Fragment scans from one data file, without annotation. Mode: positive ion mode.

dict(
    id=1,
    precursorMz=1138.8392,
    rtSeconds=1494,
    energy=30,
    masses=[57.028, 59.044, 69.065, 75.039, 81.065, 83.080, 87.039, 97.060, 99.076, 101.091, 115.070, 117.086, 157.118, 175.128, 184.069],
    heights=[12, 100, 1, 1, 3, 1, 8, 3, 9, 3, 13, 26, 3, 4, 2]
)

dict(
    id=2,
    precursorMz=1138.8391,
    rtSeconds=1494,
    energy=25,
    masses=[57.029, 59.044, 60.048, 81.065, 83.081, 87.039, 97.060, 99.076, 101.091, 115.071, 117.086, 118.090, 157.118, 159.134, 175.128, 184.069, 233.171],
    heights=[12, 100, 1, 2, 1, 7, 3, 12, 6, 19, 56, 1, 7, 2, 16, 1, 4]
)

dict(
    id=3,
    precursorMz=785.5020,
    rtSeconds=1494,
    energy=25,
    masses=[69.046, 86.096, 87.046, 89.061, 104.109, 105.112, 132.105, 133.089, 178.231, 184.068, 184.078, 283.253, 283.273, 311.283, 311.306, 371.147, 756.351],
    heights=[45, 14, 14, 36, 83, 18, 19, 21, 7, 89, 100, 26, 27, 26, 12, 7, 4]
)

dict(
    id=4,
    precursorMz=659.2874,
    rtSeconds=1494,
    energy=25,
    masses=[86.096, 89.059, 133.085, 146.981, 177.112, 184.073, 185.077, 227.200, 262.253, 264.268, 475.339, 475.375, 476.379, 500.482, 518.492, 599.370, 600.371, 659.287],
    heights=[15, 6, 4, 5, 1, 81, 2, 3, 1, 3, 5, 21, 6, 1, 1, 12, 5, 100]
)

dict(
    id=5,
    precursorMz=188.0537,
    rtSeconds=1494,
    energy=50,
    masses=[59.930, 60.938, 63.928, 64.927, 66.047, 67.042, 77.941, 80.050, 91.054, 92.050, 93.057, 94.061, 95.951, 106.065, 106.905, 107.068, 118.967, 119.975, 120.965, 141.983, 170.043, 188.054],
    heights=[5, 3, 2, 1, 1, 2, 2, 1, 2, 1, 100, 4, 3, 14, 68, 3, 10, 1, 2, 2, 3, 4]
)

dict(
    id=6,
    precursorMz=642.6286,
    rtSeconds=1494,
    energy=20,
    masses=[71.082, 85.098, 87.041, 89.057, 131.067, 133.083, 175.094, 177.110, 184.071, 219.120, 227.198, 228.202, 255.230, 359.205, 485.346, 499.363, 642.629],
    heights=[1, 1, 6, 2, 1, 3, 1, 2, 1, 1, 2, 1, 1, 3, 3, 1, 100]
)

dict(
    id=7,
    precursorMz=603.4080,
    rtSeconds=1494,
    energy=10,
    masses=[602.522, 602.587, 603.408],
    heights=[4, 1, 100]
)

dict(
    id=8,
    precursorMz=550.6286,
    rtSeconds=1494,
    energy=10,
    masses=[550.329, 550.628],
    heights=[17, 100]
)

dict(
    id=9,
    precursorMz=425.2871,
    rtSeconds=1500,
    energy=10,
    masses=[425.287],
    heights=[100]
)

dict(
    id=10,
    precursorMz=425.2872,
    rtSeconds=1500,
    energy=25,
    masses=[425.288],
    heights=[100]
)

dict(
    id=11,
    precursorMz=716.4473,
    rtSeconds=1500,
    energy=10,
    masses=[86.096, 184.073, 575.503, 657.373, 716.447],
    heights=[1, 13, 1, 2, 100]
)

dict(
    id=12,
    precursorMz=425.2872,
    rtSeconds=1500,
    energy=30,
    masses=[425.287],
    heights=[100]
)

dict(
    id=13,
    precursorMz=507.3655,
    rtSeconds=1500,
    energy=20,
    masses=[86.096, 104.107, 191.104, 227.125, 339.250, 340.254, 507.365],
    heights=[3, 2, 2, 19, 100, 9, 66]
)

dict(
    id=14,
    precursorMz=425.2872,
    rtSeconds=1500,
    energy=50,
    masses=[57.070, 86.096, 89.059, 171.138, 184.073, 255.156, 281.172, 299.183, 353.193, 425.287],
    heights=[2, 1, 1, 3, 1, 2, 1, 2, 1, 100]
)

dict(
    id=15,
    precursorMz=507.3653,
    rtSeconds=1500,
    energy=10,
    masses=[339.250, 507.365],
    heights=[7, 100]
)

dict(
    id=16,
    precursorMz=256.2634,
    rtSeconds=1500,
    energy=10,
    masses=[239.149, 256.263],
    heights=[1, 100]
)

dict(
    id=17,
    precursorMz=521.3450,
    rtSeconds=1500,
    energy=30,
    masses=[69.070, 72.081, 81.070, 83.086, 86.097, 95.086, 97.101, 104.107, 109.101, 118.086, 121.101, 135.117, 184.073, 211.094, 229.143, 251.126, 264.269, 265.272, 280.264, 282.279, 293.209, 294.212, 311.258, 333.240, 347.294, 502.499, 503.501, 521.345],
    heights=[4, 3, 3, 3, 4, 3, 2, 28, 2, 4, 3, 2, 53, 22, 3, 6, 16, 3, 7, 2, 23, 2, 3, 10, 2, 8, 4, 100]
)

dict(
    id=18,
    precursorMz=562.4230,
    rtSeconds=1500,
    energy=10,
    masses=[104.107, 562.423],
    heights=[5, 100]
)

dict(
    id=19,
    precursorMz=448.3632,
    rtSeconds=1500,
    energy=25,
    masses=[57.070, 69.070, 71.085, 81.070, 83.085, 95.085, 109.101, 163.015, 165.091, 171.138, 172.141, 175.148, 184.073, 185.077, 305.247, 317.248, 319.263, 324.254, 389.342, 395.331, 403.357, 405.337, 412.328, 413.341, 429.337, 429.373, 430.340, 431.352],
    heights=[9, 6, 5, 7, 7, 6, 6, 4, 21, 100, 9, 5, 43, 7, 5, 8, 5, 8, 12, 6, 12, 6, 5, 32, 7, 6, 8, 36]
)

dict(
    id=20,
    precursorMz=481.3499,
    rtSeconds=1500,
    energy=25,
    masses=[89.060, 133.086, 177.112, 227.201, 283.175, 321.240, 339.251, 340.254, 481.350],
    heights=[3, 3, 1, 2, 3, 1, 18, 2, 100]
)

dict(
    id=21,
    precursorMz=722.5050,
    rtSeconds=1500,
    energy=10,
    masses=[89.060, 131.070, 133.086, 146.982, 175.096, 177.112, 184.074, 185.077, 291.232, 309.191, 335.258, 361.272, 362.245, 369.350, 597.486, 598.489, 705.478],
    heights=[21, 7, 26, 100, 11, 15, 59, 3, 14, 2, 10, 8, 7, 11, 60, 47, 35]
)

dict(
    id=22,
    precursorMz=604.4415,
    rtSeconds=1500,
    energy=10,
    masses=[133.085, 177.112, 447.259, 587.415, 604.443],
    heights=[3, 2, 2, 15, 100]
)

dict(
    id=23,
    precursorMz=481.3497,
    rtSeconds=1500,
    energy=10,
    masses=[481.231, 481.350],
    heights=[1, 100]
)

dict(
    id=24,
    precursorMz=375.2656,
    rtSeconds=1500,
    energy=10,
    masses=[245.227, 263.237, 334.159, 334.172, 335.167, 339.289, 375.266],
    heights=[1, 2, 1, 1, 15, 1, 100]
)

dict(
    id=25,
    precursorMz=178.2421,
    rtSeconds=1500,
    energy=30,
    masses=[67.054, 68.050, 69.045, 70.065, 79.054, 81.070, 91.054, 93.070, 95.061, 95.086, 96.056, 97.076, 105.070, 109.076, 109.969, 110.071, 114.948, 114.971, 119.086, 120.056, 127.980, 135.092, 136.087, 137.082, 137.107, 138.102, 161.082],
    heights=[6, 17, 7, 7, 4, 8, 4, 4, 58, 7, 8, 5, 4, 5, 5, 16, 4, 7, 6, 12, 11, 5, 16, 100, 8, 3, 7]
)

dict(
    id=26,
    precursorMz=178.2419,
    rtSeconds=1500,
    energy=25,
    masses=[68.049, 81.070, 93.070, 95.060, 95.086, 96.055, 96.961, 105.070, 109.969, 110.071, 113.964, 114.948, 114.972, 119.085, 120.056, 121.101, 127.980, 132.081, 132.959, 136.075, 136.087, 137.082, 137.964, 150.066, 150.091, 155.975, 161.082, 161.132],
    heights=[6, 5, 2, 29, 5, 3, 3, 3, 8, 7, 3, 3, 6, 4, 5, 3, 12, 3, 2, 3, 9, 100, 5, 3, 3, 4, 5, 4]
)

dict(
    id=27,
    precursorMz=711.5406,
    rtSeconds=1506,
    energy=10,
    masses=[652.466, 711.541],
    heights=[1, 100]
)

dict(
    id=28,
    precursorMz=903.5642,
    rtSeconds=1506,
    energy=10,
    masses=[184.071, 903.564],
    heights=[2, 100]
)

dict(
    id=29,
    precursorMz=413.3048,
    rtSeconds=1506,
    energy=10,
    masses=[271.154, 397.295, 413.305],
    heights=[1, 2, 100]
)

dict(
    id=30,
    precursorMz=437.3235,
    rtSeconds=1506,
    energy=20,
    masses=[184.073, 437.324],
    heights=[1, 100]
)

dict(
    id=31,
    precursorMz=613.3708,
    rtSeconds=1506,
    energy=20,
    masses=[57.070, 71.086, 85.101, 89.060, 133.086, 177.112, 184.074, 227.201, 264.269, 277.216, 301.141, 315.180, 335.219, 371.228, 415.254, 613.371],
    heights=[1, 1, 1, 1, 2, 1, 1, 1, 1, 2, 1, 1, 2, 1, 1, 100]
)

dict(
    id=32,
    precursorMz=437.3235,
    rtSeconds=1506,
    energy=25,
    masses=[184.073, 266.284, 321.240, 437.323],
    heights=[4, 1, 1, 100]
)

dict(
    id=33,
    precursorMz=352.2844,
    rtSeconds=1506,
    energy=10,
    masses=[277.216, 312.326, 352.284],
    heights=[1, 1, 100]
)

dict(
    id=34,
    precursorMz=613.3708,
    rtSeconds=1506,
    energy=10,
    masses=[612.359, 612.470, 612.515, 612.609, 613.371, 613.478],
    heights=[3, 4, 2, 1, 100, 14]
)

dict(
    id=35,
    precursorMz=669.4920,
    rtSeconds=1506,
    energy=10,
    masses=[184.073, 669.491],
    heights=[1, 100]
)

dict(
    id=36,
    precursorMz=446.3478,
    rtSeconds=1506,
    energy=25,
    masses=[57.070, 69.070, 71.086, 81.070, 83.086, 89.060, 93.070, 95.086, 97.101, 109.101, 111.117, 121.065, 125.000, 133.086, 133.101, 163.016, 165.091, 171.138, 172.141, 184.074, 303.232, 360.030, 361.026, 387.326, 401.343, 411.326, 429.337, 429.372],
    heights=[6, 3, 3, 4, 3, 11, 3, 3, 4, 3, 3, 21, 3, 7, 2, 3, 11, 100, 6, 10, 2, 4, 2, 4, 5, 7, 8, 2]
)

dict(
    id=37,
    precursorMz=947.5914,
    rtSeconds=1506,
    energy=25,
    masses=[57.033, 59.049, 71.085, 86.096, 87.044, 89.059, 99.080, 104.106, 115.075, 117.090, 129.102, 133.085, 146.981, 157.122, 184.073, 281.011, 311.294, 315.017, 325.001, 407.975, 947.591],
    heights=[9, 9, 1, 9, 5, 8, 4, 3, 3, 3, 1, 4, 3, 5, 12, 5, 3, 1, 17, 1, 100]
)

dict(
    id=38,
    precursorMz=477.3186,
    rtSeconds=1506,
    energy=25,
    masses=[86.098, 474.246],
    heights=[83, 100]
)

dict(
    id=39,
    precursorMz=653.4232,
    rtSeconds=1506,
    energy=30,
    masses=[57.067, 67.052, 69.067, 71.083, 79.052, 81.067, 83.083, 85.099, 89.057, 91.052, 93.067, 95.083, 97.099, 109.099, 146.980, 184.071, 280.262, 283.261, 311.293, 488.482, 489.484, 506.492, 528.474, 529.386, 529.478, 530.389, 530.481, 653.426],
    heights=[1, 1, 1, 2, 1, 2, 1, 1, 1, 1, 1, 2, 1, 1, 27, 4, 1, 2, 1, 2, 1, 1, 45, 16, 28, 3, 1, 100]
)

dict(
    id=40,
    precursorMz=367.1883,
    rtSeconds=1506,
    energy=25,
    masses=[116.972, 158.995, 169.052, 170.995, 171.991, 173.011, 174.990, 177.006, 181.052, 183.068, 185.011, 187.026, 189.006, 191.021, 199.026, 203.021, 214.037, 259.085, 273.100, 285.136, 303.147, 304.150, 321.157, 322.160, 326.163, 339.168, 344.173, 344.977],
    heights=[4, 12, 6, 4, 4, 28, 12, 25, 10, 5, 4, 15, 23, 15, 5, 10, 4, 4, 4, 26, 100, 10, 52, 5, 14, 13, 10, 13]
)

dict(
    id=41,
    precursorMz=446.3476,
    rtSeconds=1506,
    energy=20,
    masses=[57.070, 71.086, 85.101, 87.044, 89.060, 95.086, 121.065, 133.086, 147.081, 163.016, 165.091, 171.138, 172.141, 177.112, 181.026, 184.073, 209.117, 345.211, 401.342, 411.326, 425.302, 425.803, 426.320, 426.821, 427.322, 427.358, 429.337, 429.373],
    heights=[3, 2, 2, 3, 24, 3, 26, 23, 2, 2, 30, 100, 4, 5, 2, 35, 8, 3, 3, 5, 2, 4, 26, 11, 2, 3, 11, 6]
)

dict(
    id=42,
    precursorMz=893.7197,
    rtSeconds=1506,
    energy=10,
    masses=[184.073, 893.720],
    heights=[1, 100]
)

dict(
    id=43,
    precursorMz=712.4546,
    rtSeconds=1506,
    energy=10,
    masses=[184.073, 712.454],
    heights=[53, 100]
)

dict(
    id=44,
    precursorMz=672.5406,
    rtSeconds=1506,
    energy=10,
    masses=[133.086, 177.112, 184.073, 221.138, 403.233, 459.280, 460.284, 529.373, 530.376, 655.514, 656.517, 672.539],
    heights=[1, 1, 16, 1, 2, 6, 1, 18, 2, 17, 3, 100]
)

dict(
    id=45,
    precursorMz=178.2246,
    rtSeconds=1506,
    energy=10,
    masses=[81.070, 89.060, 95.085, 95.964, 96.961, 96.972, 111.968, 112.967, 113.964, 114.971, 119.085, 121.101, 127.980, 129.979, 130.977, 131.974, 137.000, 137.082, 137.964, 137.987, 145.990, 152.995, 153.993, 155.933, 155.975, 161.132, 169.977],
    heights=[1, 6, 2, 3, 1, 1, 8, 5, 4, 17, 5, 2, 3, 5, 2, 2, 3, 16, 11, 50, 2, 3, 1, 2, 100, 4, 3]
)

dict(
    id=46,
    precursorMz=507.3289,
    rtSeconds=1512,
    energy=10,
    masses=[506.359, 507.329, 507.363],
    heights=[4, 100, 2]
)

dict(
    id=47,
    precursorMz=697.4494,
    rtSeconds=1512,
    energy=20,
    masses=[86.095, 89.058, 133.084, 146.980, 184.072, 185.076, 186.076, 283.262, 311.293, 551.504, 573.486, 574.489, 697.452],
    heights=[1, 2, 2, 33, 17, 2, 1, 4, 1, 4, 12, 1, 100]
)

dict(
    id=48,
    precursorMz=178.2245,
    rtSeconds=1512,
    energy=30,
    masses=[55.935, 67.054, 68.050, 79.054, 81.070, 91.054, 93.070, 95.060, 95.086, 96.056, 97.040, 105.070, 109.969, 110.071, 111.968, 114.948, 114.972, 119.086, 120.056, 127.980, 129.979, 132.959, 136.075, 137.082, 137.988, 145.990, 150.996, 155.975],
    heights=[26, 10, 19, 8, 13, 7, 10, 65, 12, 9, 7, 10, 13, 9, 7, 8, 48, 18, 10, 37, 7, 32, 7, 100, 7, 36, 7, 20]
)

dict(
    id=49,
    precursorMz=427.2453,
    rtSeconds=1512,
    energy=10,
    masses=[184.073, 385.346, 386.350, 427.246],
    heights=[1, 7, 3, 100]
)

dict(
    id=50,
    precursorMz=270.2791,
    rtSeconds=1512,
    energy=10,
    masses=[89.060, 121.065, 133.086, 165.091, 209.117, 270.279],
    heights=[1, 1, 1, 2, 1, 100]
)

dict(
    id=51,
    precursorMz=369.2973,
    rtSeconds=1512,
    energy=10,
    masses=[227.128, 353.269, 369.297],
    heights=[4, 1, 100]
)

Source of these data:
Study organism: Homo sapiens
Title: Recurrent unidentified spectra of human plasma (consensus spectra)
